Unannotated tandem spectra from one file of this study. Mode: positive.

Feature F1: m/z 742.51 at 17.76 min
VERY STRONG [>50%] at m/z 725.2496, 724.3235.
STRONG [15-50%] at m/z 723.2990, 699.4794, 697.2499, 696.0331, 658.0793, 625.2505, 624.2036, 622.1115, 595.2966, 557.3290, 400.0382, 399.0637.

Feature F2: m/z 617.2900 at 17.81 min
VERY STRONG [>50%] at m/z 599.2855, 598.3091.
STRONG [15-50%] at m/z 600.2032, 580.2340, 573.9843, 572.3873, 499.2899, 487.1509, 485.2533, 469.2162, 431.0482, 426.1365.
MEDIUM [4-15%] at m/z 556.2994, 488.0743.

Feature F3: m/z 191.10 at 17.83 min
VERY STRONG [>50%] at m/z 173.1334, 123.0358.
STRONG [15-50%] at m/z 174.0885, 172.1658, 146.0535, 130.0860.
MEDIUM [4-15%] at m/z 181.9870, 181.0785, 175.1442, 147.0217, 144.0994, 113.1175.

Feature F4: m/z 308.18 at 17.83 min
VERY STRONG [>50%] at m/z 290.2247, 289.1245.
STRONG [15-50%] at m/z 299.2798, 291.1276, 277.1657, 272.2266, 265.1569, 264.1642, 263.2772, 262.1405, 247.1302, 195.1684, 192.1405, 175.1765.

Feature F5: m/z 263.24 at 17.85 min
VERY STRONG [>50%] at m/z 245.1620, 244.1455.
STRONG [15-50%] at m/z 246.2376, 226.1104, 217.1959, 147.1808, 129.0123.
MEDIUM [4-15%] at m/z 218.2024, 203.2357, 195.1403, 175.1426, 174.1087, 173.2220, 130.0275.

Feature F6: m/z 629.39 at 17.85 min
VERY STRONG [>50%] at m/z 611.2166, 610.2643.
STRONG [15-50%] at m/z 612.2626, 569.1383, 545.0176, 509.2466, 482.1203, 480.9969, 437.0205, 421.1419, 246.1155.
MEDIUM [4-15%] at m/z 584.2330, 513.3011, 499.1399.

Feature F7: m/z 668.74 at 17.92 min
VERY STRONG [>50%] at m/z 652.0739, 651.2441, 650.3069, 649.2538.
STRONG [15-50%] at m/z 624.5498, 623.1698, 608.0980, 553.2419, 552.3894, 538.3193, 522.2310, 521.1934, 520.4346, 465.0710.

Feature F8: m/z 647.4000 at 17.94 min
VERY STRONG [>50%] at m/z 629.2642, 628.3333.
STRONG [15-50%] at m/z 630.2946, 602.2905, 586.1917, 527.1141, 517.3038, 499.0922, 484.2469, 439.0166.
MEDIUM [4-15%] at m/z 516.2088, 500.2242, 481.3181, 445.0269.

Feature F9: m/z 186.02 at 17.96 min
VERY STRONG [>50%] at m/z 168.0301.
STRONG [15-50%] at m/z 169.1904, 167.0935, 142.0977.
MEDIUM [4-15%] at m/z 158.1075, 143.1759.

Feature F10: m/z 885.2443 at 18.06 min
VERY STRONG [>50%] at m/z 870.3010, 869.2332, 868.3163, 740.3099, 544.1514, 543.2579.
STRONG [15-50%] at m/z 827.0160, 825.7996, 771.6927, 770.2834, 769.1559, 719.7911, 680.0444, 545.1233.

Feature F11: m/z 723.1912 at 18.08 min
VERY STRONG [>50%] at m/z 707.2653.
STRONG [15-50%] at m/z 709.1404, 708.1763, 706.2019, 689.3895, 681.3251, 639.9630, 607.1965, 602.1296, 578.2349, 383.0711, 382.1364, 381.4047.
MEDIUM [4-15%] at m/z 604.2702.

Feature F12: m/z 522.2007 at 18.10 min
VERY STRONG [>50%] at m/z 506.2135, 181.0898, 180.0784.
STRONG [15-50%] at m/z 505.2368, 434.3158, 377.1131, 353.2865.
MEDIUM [4-15%] at m/z 514.5184, 507.2004, 376.1130, 345.2019, 344.2650, 182.1781, 162.1409.

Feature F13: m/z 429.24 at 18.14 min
VERY STRONG [>50%] at m/z 411.1530, 410.1755, 385.2281.
STRONG [15-50%] at m/z 419.1628, 412.1830, 368.1291, 328.2100.
MEDIUM [4-15%] at m/z 392.3259, 384.2476, 382.0632, 369.0997, 330.3257, 300.2584, 272.1772.

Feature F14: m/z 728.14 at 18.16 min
VERY STRONG [>50%] at m/z 710.4021, 709.2372, 608.2747, 543.2780, 224.0596.
STRONG [15-50%] at m/z 711.3599, 684.2036, 682.0000, 668.0298, 581.2961, 580.3356, 500.4125, 386.0090, 385.1440.

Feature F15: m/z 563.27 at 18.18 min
VERY STRONG [>50%] at m/z 546.1272, 545.1432, 544.2140.
STRONG [15-50%] at m/z 547.0082, 519.1924, 518.2125, 494.5364, 447.1476, 446.0774, 442.2025.
MEDIUM [4-15%] at m/z 496.2799, 490.1469, 444.3642, 433.1393.

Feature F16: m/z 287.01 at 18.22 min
VERY STRONG [>50%] at m/z 269.2351, 268.1800, 239.9850.
STRONG [15-50%] at m/z 242.0741, 227.2812, 226.2319, 208.1385, 156.1145.
MEDIUM [4-15%] at m/z 277.0890, 270.1835, 252.1612, 251.2258, 241.1191, 218.1284.

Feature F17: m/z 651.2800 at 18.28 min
VERY STRONG [>50%] at m/z 633.2935, 632.2813.
STRONG [15-50%] at m/z 634.1896, 606.2364, 592.1799, 591.0669, 551.2413, 535.2565, 504.1889, 503.1592, 489.1676, 429.1759, 406.1699, 328.0454.

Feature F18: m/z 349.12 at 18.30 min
VERY STRONG [>50%] at m/z 331.1119, 330.0957, 136.1644.
STRONG [15-50%] at m/z 332.1580, 305.2612, 304.2410, 302.1865, 289.0262, 288.1292, 264.1723, 258.0547, 231.2159, 228.0519.
MEDIUM [4-15%] at m/z 292.2106.

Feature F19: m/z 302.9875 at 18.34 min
VERY STRONG [>50%] at m/z 285.1887, 257.0026.
STRONG [15-50%] at m/z 287.3022, 286.2102, 284.1481, 259.1873, 255.9964, 245.1588, 243.1384, 205.1984, 171.1782, 129.1370, 122.9743.
MEDIUM [4-15%] at m/z 244.1427.

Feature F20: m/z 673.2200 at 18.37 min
VERY STRONG [>50%] at m/z 655.1471, 654.1292, 510.4579.
STRONG [15-50%] at m/z 663.5211, 656.0884, 628.6287, 627.7316, 612.2070, 598.4659, 582.1202, 557.9049, 552.4075, 511.3595, 509.5546.

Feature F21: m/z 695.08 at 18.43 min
VERY STRONG [>50%] at m/z 677.2291, 676.1409, 576.2502.
STRONG [15-50%] at m/z 678.2070, 650.1389, 636.1127, 622.9718, 622.0328, 620.9241, 610.9728, 609.8347, 605.2292, 567.0638, 527.1782.

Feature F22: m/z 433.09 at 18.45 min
VERY STRONG [>50%] at m/z 416.0440, 415.1406, 414.1866, 387.1984, 365.1017, 206.9766.
STRONG [15-50%] at m/z 327.1071, 313.1818, 261.9673, 248.1102, 246.0046, 242.0845, 226.0794.
MEDIUM [4-15%] at m/z 348.0874.

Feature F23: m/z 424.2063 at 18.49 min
VERY STRONG [>50%] at m/z 407.2393, 250.2040.
STRONG [15-50%] at m/z 406.2752, 232.1846.
MEDIUM [4-15%] at m/z 408.3352, 390.3087, 371.1894.

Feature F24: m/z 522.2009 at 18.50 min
VERY STRONG [>50%] at m/z 504.1904, 180.2179.
STRONG [15-50%] at m/z 505.2315, 503.2256, 478.3143, 460.9609, 452.9984, 437.1398, 401.3554, 375.2127, 162.1806.
MEDIUM [4-15%] at m/z 462.2956, 438.0783, 431.1259.

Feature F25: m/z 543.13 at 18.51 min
VERY STRONG [>50%] at m/z 524.2413, 444.3193, 409.2072.
STRONG [15-50%] at m/z 526.2604, 525.2661, 497.0761, 496.1542, 457.9882, 445.3260, 410.2633, 293.0859.
MEDIUM [4-15%] at m/z 381.1223, 363.0958, 200.2000.

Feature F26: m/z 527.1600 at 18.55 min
VERY STRONG [>50%] at m/z 467.1853, 365.2063, 347.1897.
STRONG [15-50%] at m/z 509.2569.
MEDIUM [4-15%] at m/z 510.3372, 508.1337, 468.2515, 428.1868, 407.2308, 366.2628, 348.2103, 305.1733, 203.1367, 185.1904.

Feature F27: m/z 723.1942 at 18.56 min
VERY STRONG [>50%] at m/z 705.2650, 704.2695.
STRONG [15-50%] at m/z 706.1769, 679.2256, 663.0765, 605.1802, 603.0742, 602.1713, 576.0690, 575.0699, 557.8260, 527.0685, 381.1420, 380.1105.

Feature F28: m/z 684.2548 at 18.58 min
VERY STRONG [>50%] at m/z 666.2640, 665.3549.
STRONG [15-50%] at m/z 667.3565, 640.4229, 639.4199, 568.1014, 554.2990, 537.2010, 536.1699, 528.3323, 527.0819, 522.2721, 503.3005, 341.0712.

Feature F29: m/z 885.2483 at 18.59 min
VERY STRONG [>50%] at m/z 866.2334, 543.1616.
STRONG [15-50%] at m/z 883.7357, 875.4478, 867.3927, 861.8717, 821.7950, 819.9222, 748.5182, 722.6755, 691.2184, 689.3179, 679.9321, 646.7193.

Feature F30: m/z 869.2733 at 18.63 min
VERY STRONG [>50%] at m/z 527.2107.
MEDIUM [4-15%] at m/z 852.2482, 851.2542, 850.2657, 809.2845, 808.2791, 749.0496, 707.3446, 706.3974, 689.2091, 526.2545, 446.2968.

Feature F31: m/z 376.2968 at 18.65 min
VERY STRONG [>50%] at m/z 358.1456, 357.1517.
STRONG [15-50%] at m/z 359.2072, 331.1106, 329.1662, 285.1315, 262.0050, 230.0315.
MEDIUM [4-15%] at m/z 339.3127, 317.0571, 316.1070, 315.2514, 243.1559, 214.0996.

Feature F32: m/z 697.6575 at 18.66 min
VERY STRONG [>50%] at m/z 527.2292.
STRONG [15-50%] at m/z 528.2565.
MEDIUM [4-15%] at m/z 680.3341, 679.3633, 678.3367, 525.5058, 429.1548, 354.0853.

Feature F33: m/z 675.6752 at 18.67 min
VERY STRONG [>50%] at m/z 658.1743, 656.2142, 559.1802, 466.9864.
STRONG [15-50%] at m/z 659.2182, 657.2532, 630.3853, 615.1100, 560.2156, 528.1664, 527.1965, 512.0749, 468.0453, 407.2222.

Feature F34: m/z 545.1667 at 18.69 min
VERY STRONG [>50%] at m/z 528.3275, 527.2979, 526.2829, 365.1615.
STRONG [15-50%] at m/z 535.0582, 425.2869, 424.2119, 397.1242, 383.1951, 382.2406.
MEDIUM [4-15%] at m/z 509.3923, 508.3725, 500.2809, 446.2513.

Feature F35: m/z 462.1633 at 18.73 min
VERY STRONG [>50%] at m/z 445.2193.
STRONG [15-50%] at m/z 446.3406.
MEDIUM [4-15%] at m/z 444.2271, 443.2006, 372.3832.

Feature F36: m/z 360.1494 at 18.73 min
VERY STRONG [>50%] at m/z 342.2566, 341.2142, 325.1317.
STRONG [15-50%] at m/z 343.2234, 324.2331, 316.0843, 299.0018, 246.2186, 245.1265, 214.1384.
MEDIUM [4-15%] at m/z 330.3744, 315.1674, 300.2668, 180.2057.

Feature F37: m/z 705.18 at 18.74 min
VERY STRONG [>50%] at m/z 687.3846, 686.3872, 645.1852, 543.1370, 527.2504.
STRONG [15-50%] at m/z 688.3992, 685.3459, 661.3882, 643.9108, 533.5877, 532.9833, 525.2395, 429.1684, 362.1131.

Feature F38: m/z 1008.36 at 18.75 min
VERY STRONG [>50%] at m/z 487.0145, 325.2465.
STRONG [15-50%] at m/z 991.4089, 990.3186, 671.5367, 486.3304.
MEDIUM [4-15%] at m/z 926.3369, 877.4207, 851.3191, 842.1663, 689.2484, 685.7856, 665.2244, 648.8425.

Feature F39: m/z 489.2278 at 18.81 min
VERY STRONG [>50%] at m/z 471.2161, 470.2339.
MEDIUM [4-15%] at m/z 472.2255, 445.2757, 444.1844, 430.2632, 429.1232, 428.1428, 360.2961, 357.2722, 341.2696, 330.1354, 327.2556, 326.1321.

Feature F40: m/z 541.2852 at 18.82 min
VERY STRONG [>50%] at m/z 523.2580, 522.1969.
STRONG [15-50%] at m/z 532.0718, 524.2837, 496.2324, 480.2578, 421.2335, 420.1585, 378.2390, 361.1759, 360.2718.
MEDIUM [4-15%] at m/z 504.2936, 497.1379, 427.1931.

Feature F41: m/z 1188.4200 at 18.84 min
VERY STRONG [>50%] at m/z 1169.0227, 1166.6324, 1158.0752, 1086.9797, 1067.2618, 1054.5500, 1008.4847, 935.0300, 458.4477.
STRONG [15-50%] at m/z 1073.1276, 1013.2633, 975.7081, 851.3533, 663.2614.

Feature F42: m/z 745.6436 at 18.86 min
VERY STRONG [>50%] at m/z 727.4390, 527.2271, 403.0618.
STRONG [15-50%] at m/z 728.3739, 726.4945, 700.2938, 685.0782, 624.8095, 598.2949, 583.3541, 565.1173, 528.3553, 223.1252.
MEDIUM [4-15%] at m/z 701.2966.

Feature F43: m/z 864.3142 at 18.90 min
VERY STRONG [>50%] at m/z 847.3246, 846.2603, 845.1573, 522.1600, 521.0189.
STRONG [15-50%] at m/z 820.3517, 803.2548, 705.2057, 689.1933, 684.2174, 633.4392, 632.4792, 588.3745, 359.1475.

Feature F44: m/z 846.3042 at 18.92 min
VERY STRONG [>50%] at m/z 325.1374.
STRONG [15-50%] at m/z 829.5170, 828.3608, 486.8536.
MEDIUM [4-15%] at m/z 827.2365, 810.0129, 785.0338, 771.2169, 631.5519, 504.3181, 503.3921, 486.1883, 289.0319, 271.1057.

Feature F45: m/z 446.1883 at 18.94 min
VERY STRONG [>50%] at m/z 429.2923.
STRONG [15-50%] at m/z 430.2345, 330.2181.
MEDIUM [4-15%] at m/z 428.4885, 328.1544.

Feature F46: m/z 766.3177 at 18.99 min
VERY STRONG [>50%] at m/z 749.3027, 748.3468, 747.3710, 423.1134.
STRONG [15-50%] at m/z 706.0656, 705.2319, 689.4187, 651.4077, 650.4126, 619.2128, 537.4496, 424.2118, 365.1533, 262.1490.

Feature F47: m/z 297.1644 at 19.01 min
VERY STRONG [>50%] at m/z 279.1851, 226.1833, 208.0460.
STRONG [15-50%] at m/z 280.2162, 278.1490, 251.1757, 162.1894.
MEDIUM [4-15%] at m/z 253.2933, 252.2099, 237.2826, 236.2224, 230.0015, 225.2728, 168.1622.

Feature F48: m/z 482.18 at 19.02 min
VERY STRONG [>50%] at m/z 464.2522, 463.2375, 319.1785.
STRONG [15-50%] at m/z 465.2287, 438.3247, 437.3153, 320.1744, 268.2856.
MEDIUM [4-15%] at m/z 473.4379, 447.2151, 445.1992, 423.2607, 421.1986, 361.1667.

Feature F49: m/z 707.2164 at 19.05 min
VERY STRONG [>50%] at m/z 366.2019, 365.1644.
STRONG [15-50%] at m/z 691.2594, 690.3322.
MEDIUM [4-15%] at m/z 692.2855, 664.1904, 648.3475, 528.2228, 527.2873, 446.3418, 367.1277.

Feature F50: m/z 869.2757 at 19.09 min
VERY STRONG [>50%] at m/z 807.3774, 705.1747.
STRONG [15-50%] at m/z 850.3722, 849.0276, 808.4104, 687.2747, 543.1282.
MEDIUM [4-15%] at m/z 847.8179, 786.3693, 747.4934, 746.3201, 720.1970, 706.2355, 525.3470.

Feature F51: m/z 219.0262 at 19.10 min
VERY STRONG [>50%] at m/z 201.1967, 200.0462, 148.0875.
STRONG [15-50%] at m/z 175.2222.
MEDIUM [4-15%] at m/z 203.2459, 184.1205, 183.1425, 173.1717.

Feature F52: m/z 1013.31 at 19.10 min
VERY STRONG [>50%] at m/z 953.2870, 851.3213, 833.3077.
STRONG [15-50%] at m/z 954.3002, 852.3810, 834.3910, 689.2678, 671.2738, 509.2241.
MEDIUM [4-15%] at m/z 995.3740, 893.3052, 690.3984, 672.3795, 527.2122.

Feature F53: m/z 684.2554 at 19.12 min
VERY STRONG [>50%] at m/z 668.2937, 667.2702, 424.3758.
STRONG [15-50%] at m/z 669.3123, 641.1677, 596.4218, 527.3051, 523.2929, 514.1743, 500.2621, 456.3737, 434.3663.
MEDIUM [4-15%] at m/z 625.3074, 496.2645.

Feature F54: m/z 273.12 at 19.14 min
VERY STRONG [>50%] at m/z 156.0666.
STRONG [15-50%] at m/z 183.1149.
MEDIUM [4-15%] at m/z 264.1593, 255.0850, 254.1084, 201.1329, 182.0917.

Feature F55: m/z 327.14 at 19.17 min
VERY STRONG [>50%] at m/z 309.2506, 308.1528.
STRONG [15-50%] at m/z 310.3013, 282.2670, 281.2368, 280.1619, 211.2597.
MEDIUM [4-15%] at m/z 290.1169, 267.2678, 266.1910, 237.2334, 236.1920, 229.0872, 195.1249.

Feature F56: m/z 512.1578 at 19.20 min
VERY STRONG [>50%] at m/z 494.2505, 493.2845, 349.2001.
STRONG [15-50%] at m/z 502.5441, 495.2344, 452.2003, 451.1726, 421.0095, 392.1720, 383.2633, 331.0504, 305.1860.
MEDIUM [4-15%] at m/z 391.1245, 382.2468.

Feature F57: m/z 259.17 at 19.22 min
VERY STRONG [>50%] at m/z 241.1382, 240.1326, 141.1652, 140.0993.
STRONG [15-50%] at m/z 223.1655, 222.1217, 214.1718, 213.1757, 199.2498, 129.1305.
MEDIUM [4-15%] at m/z 242.2521, 231.1705, 197.2534, 144.1809.

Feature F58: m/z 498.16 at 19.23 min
VERY STRONG [>50%] at m/z 480.2715, 479.2349, 437.0518, 377.0623.
STRONG [15-50%] at m/z 481.2077, 453.1670, 429.1370, 385.2556, 378.2150, 369.2002, 351.3625, 335.2496, 323.2426, 305.1121.

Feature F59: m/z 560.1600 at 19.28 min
VERY STRONG [>50%] at m/z 542.2896, 541.2922, 217.1578.
STRONG [15-50%] at m/z 550.5054, 543.2661, 523.0956, 515.2734, 501.5505, 500.3358, 499.5202, 444.2035, 440.1710, 413.1715.
MEDIUM [4-15%] at m/z 514.1691.

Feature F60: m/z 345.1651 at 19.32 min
VERY STRONG [>50%] at m/z 327.1936, 326.1581.
STRONG [15-50%] at m/z 336.0117, 328.2227, 285.2178, 264.0534, 255.2808, 245.2511, 228.2236, 213.0891, 118.1418.
MEDIUM [4-15%] at m/z 231.1766, 227.0625, 156.1092.

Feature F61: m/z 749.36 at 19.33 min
VERY STRONG [>50%] at m/z 731.2727, 730.2787, 425.3563, 424.3217.
STRONG [15-50%] at m/z 732.3514, 705.8361, 704.8170, 690.3609, 689.3099, 629.1788, 601.2927, 586.1911, 527.2933, 407.2225.

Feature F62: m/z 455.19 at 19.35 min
VERY STRONG [>50%] at m/z 437.2218, 347.1844, 276.1573, 180.1774.
STRONG [15-50%] at m/z 438.2470, 436.3168, 325.2851, 294.1384, 287.1770, 280.3131, 188.1820.
MEDIUM [4-15%] at m/z 439.2379, 365.1624, 335.1135.

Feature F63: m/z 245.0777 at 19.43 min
VERY STRONG [>50%] at m/z 227.2529.
STRONG [15-50%] at m/z 228.1781, 226.2654, 199.1241, 148.1645.
MEDIUM [4-15%] at m/z 235.7389, 214.2215, 209.0714, 200.1298, 177.1588, 146.1461, 118.0631.

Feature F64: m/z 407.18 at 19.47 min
VERY STRONG [>50%] at m/z 390.1796.
MEDIUM [4-15%] at m/z 372.2203, 348.1789, 250.1780, 232.1446, 215.1464.

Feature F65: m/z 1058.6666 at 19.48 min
VERY STRONG [>50%] at m/z 814.4700, 707.4944.
STRONG [15-50%] at m/z 1041.7747, 1040.6531, 986.7604, 946.6208, 945.6724, 815.5929, 742.5646, 708.6184, 594.3551, 463.3815.
MEDIUM [4-15%] at m/z 987.8032, 391.4734.

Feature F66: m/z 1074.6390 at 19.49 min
VERY STRONG [>50%] at m/z 830.4753, 723.4391.
STRONG [15-50%] at m/z 1002.6267, 961.6692, 479.2061.
MEDIUM [4-15%] at m/z 1056.7430, 1056.1320, 1046.5913, 976.6885, 962.7025, 831.4965, 758.6002, 724.5510, 610.3365.

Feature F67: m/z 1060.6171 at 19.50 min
VERY STRONG [>50%] at m/z 816.4646, 815.5555, 723.4125.
STRONG [15-50%] at m/z 1042.6793, 1041.6490, 948.6056, 947.6559, 946.7151, 830.5166, 817.4736, 709.4674, 708.5000, 707.4454, 479.3284.

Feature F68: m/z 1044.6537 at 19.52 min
VERY STRONG [>50%] at m/z 801.5245, 800.5117, 707.4835, 463.3021.
STRONG [15-50%] at m/z 1026.6237, 973.7178, 932.6649, 931.5670, 814.5242, 728.5400, 708.5070, 693.4636, 594.3444, 391.3463.

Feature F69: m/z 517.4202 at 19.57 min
VERY STRONG [>50%] at m/z 499.2669, 498.2899.
STRONG [15-50%] at m/z 508.0044, 507.1802, 500.2198, 486.2196, 473.2904, 472.1111, 435.3912, 429.2874, 427.0417, 426.0850, 345.3179, 336.2705.

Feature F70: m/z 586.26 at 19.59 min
VERY STRONG [>50%] at m/z 424.2589.
STRONG [15-50%] at m/z 568.3673, 567.4399, 527.2702, 466.2607.
MEDIUM [4-15%] at m/z 569.2415, 550.3222, 542.3336, 502.3734, 471.3648, 457.2708, 407.2536, 397.9227, 250.2496.

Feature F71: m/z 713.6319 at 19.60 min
VERY STRONG [>50%] at m/z 696.3184, 695.3309.
STRONG [15-50%] at m/z 697.2416, 677.2837, 669.3851, 616.4376, 598.4263, 597.2565, 553.2324, 551.4395, 544.3940, 535.1979, 527.2585, 492.3210.

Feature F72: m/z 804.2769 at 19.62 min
VERY STRONG [>50%] at m/z 786.3835, 785.2780.
STRONG [15-50%] at m/z 787.4374, 760.4524, 744.1143, 742.4146, 689.4117, 688.4507, 684.1691, 683.3503, 673.4636, 527.2612, 462.1965, 461.1021.

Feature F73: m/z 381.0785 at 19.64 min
VERY STRONG [>50%] at m/z 203.1790, 202.0911.
STRONG [15-50%] at m/z 366.2166.
MEDIUM [4-15%] at m/z 373.3080, 365.3459, 364.1674.

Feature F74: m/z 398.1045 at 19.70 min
VERY STRONG [>50%] at m/z 379.1756.
STRONG [15-50%] at m/z 380.3090, 361.2704, 353.2392, 352.2776, 351.3062, 337.2327, 307.1389, 284.3363.
MEDIUM [4-15%] at m/z 382.3137, 381.3862, 298.2503, 207.0896, 193.1318.

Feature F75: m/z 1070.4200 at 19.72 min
VERY STRONG [>50%] at m/z 1051.5399.
STRONG [15-50%] at m/z 1052.6190.
MEDIUM [4-15%] at m/z 1053.6259, 1034.6685, 1033.6007, 1009.9623, 899.6599, 862.6034, 745.5319, 741.4592, 740.5521, 728.4926, 727.4686, 726.6719.

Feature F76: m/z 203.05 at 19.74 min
VERY STRONG [>50%] at m/z 142.1561.
MEDIUM [4-15%] at m/z 192.0272, 185.1484, 183.1765, 158.2016, 143.0971, 118.1014, 113.1031, 112.1427, 83.0287, 82.0687.

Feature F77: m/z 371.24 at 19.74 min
VERY STRONG [>50%] at m/z 254.1911.
STRONG [15-50%] at m/z 250.1121.
MEDIUM [4-15%] at m/z 353.1788, 192.1427.

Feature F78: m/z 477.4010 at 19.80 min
VERY STRONG [>50%] at m/z 387.1877.
STRONG [15-50%] at m/z 459.2440, 458.3638, 405.3229.
MEDIUM [4-15%] at m/z 460.1846, 388.1681, 369.1428, 361.3224, 327.2855, 316.2484, 314.2029, 226.2366.

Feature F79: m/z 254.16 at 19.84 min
VERY STRONG [>50%] at m/z 195.1416, 194.1484.
STRONG [15-50%] at m/z 237.1774.
MEDIUM [4-15%] at m/z 220.1306.

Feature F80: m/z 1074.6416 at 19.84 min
VERY STRONG [>50%] at m/z 832.4686, 831.4952, 724.4601.
STRONG [15-50%] at m/z 1058.6464, 1057.6821, 1003.6577, 962.5754, 833.4131, 830.5149, 725.4946, 723.4739.
MEDIUM [4-15%] at m/z 963.5945, 759.5807, 479.3848.

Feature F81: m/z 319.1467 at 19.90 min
VERY STRONG [>50%] at m/z 301.1530, 300.1667, 204.1166.
STRONG [15-50%] at m/z 302.1784, 259.1812, 229.1866, 129.0990.
MEDIUM [4-15%] at m/z 303.2729, 282.2566, 274.3043, 272.2438, 261.2769, 205.2038, 184.1998.

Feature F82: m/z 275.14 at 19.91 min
VERY STRONG [>50%] at m/z 256.1861, 158.1774, 157.1039, 156.0780.
STRONG [15-50%] at m/z 259.2418, 257.2183, 147.1658, 118.1591.
MEDIUM [4-15%] at m/z 229.2672, 215.2557, 207.0973, 190.9901, 186.1741, 175.1808.

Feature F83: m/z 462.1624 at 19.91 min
VERY STRONG [>50%] at m/z 447.2802, 446.2209.
STRONG [15-50%] at m/z 445.2689.
MEDIUM [4-15%] at m/z 420.2519, 405.2013, 305.1735, 285.1771.

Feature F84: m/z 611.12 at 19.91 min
VERY STRONG [>50%] at m/z 593.2621, 592.2489, 448.2329.
STRONG [15-50%] at m/z 594.4157, 574.3790, 567.1826, 566.2885, 495.2402, 484.1114, 463.3003, 449.1692, 447.3035, 421.3011, 364.2274.

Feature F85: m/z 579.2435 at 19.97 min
VERY STRONG [>50%] at m/z 560.2749.
STRONG [15-50%] at m/z 562.1853, 561.2429, 534.3993, 449.2497, 448.2241, 425.0392.
MEDIUM [4-15%] at m/z 569.8075, 542.2449, 504.3315, 447.3192, 431.2553, 416.2797, 236.0698.

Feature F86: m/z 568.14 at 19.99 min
VERY STRONG [>50%] at m/z 550.3584, 549.2502.
STRONG [15-50%] at m/z 509.1524, 484.1040, 452.3543, 407.3017, 226.1172.
MEDIUM [4-15%] at m/z 551.2417, 537.2539, 523.2231, 483.1034, 421.3707, 405.3206, 389.1676.

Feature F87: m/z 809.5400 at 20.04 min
VERY STRONG [>50%] at m/z 791.3715, 790.2672, 467.1769.
STRONG [15-50%] at m/z 792.2500, 764.3411, 694.4585, 689.3137, 681.4537, 663.2616, 629.3389, 605.1073, 527.2745, 466.1746.
MEDIUM [4-15%] at m/z 765.3457.

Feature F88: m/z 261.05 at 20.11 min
VERY STRONG [>50%] at m/z 244.1460, 243.2067.
STRONG [15-50%] at m/z 252.0938, 242.1032, 172.1833.
MEDIUM [4-15%] at m/z 224.1802, 217.1364, 201.2515, 193.0650, 190.2133, 189.1858, 171.0941, 148.1204, 84.0855.

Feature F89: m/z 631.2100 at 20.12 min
VERY STRONG [>50%] at m/z 613.3505, 612.2756.
STRONG [15-50%] at m/z 614.4215, 587.2535, 586.2430, 570.2542, 484.2270, 468.2644, 289.0375, 287.9805.
MEDIUM [4-15%] at m/z 588.2751, 497.1072, 494.4142, 483.0226.

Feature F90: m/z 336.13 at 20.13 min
VERY STRONG [>50%] at m/z 317.1403.
STRONG [15-50%] at m/z 319.2055, 318.1978, 291.2985, 290.2034, 289.1699, 275.1391, 245.0975, 218.1564, 199.0832.
MEDIUM [4-15%] at m/z 326.7983, 292.2445, 264.2112, 255.0028.

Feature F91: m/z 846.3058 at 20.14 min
VERY STRONG [>50%] at m/z 831.2959, 830.3784, 829.2766, 506.1569, 424.1821, 325.1228.
STRONG [15-50%] at m/z 803.2635, 788.1217, 701.2501, 685.1186, 624.4991, 505.0295, 487.4112, 486.5246.

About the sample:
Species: Bacillus
Instrument: LTQ FT
Study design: Bacterial colonies of many Bacillus and Pseudomonas strains were analysed by nanoDESI MS/MS to build a molecular network of their metabolites. The design compares strains across two genera without treatments.
Preparation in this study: Bacterial colonies on agar sampled directly by nanospray desorption electrospray ionisation (nanoDESI) MS/MS on an LTQ FT instrument.
Sample: method: nanoDESI LTQ FT; material: bacterial colony
Study: MS/MS networking guided analysis of molecule and gene cluster families - Figure 1
Repository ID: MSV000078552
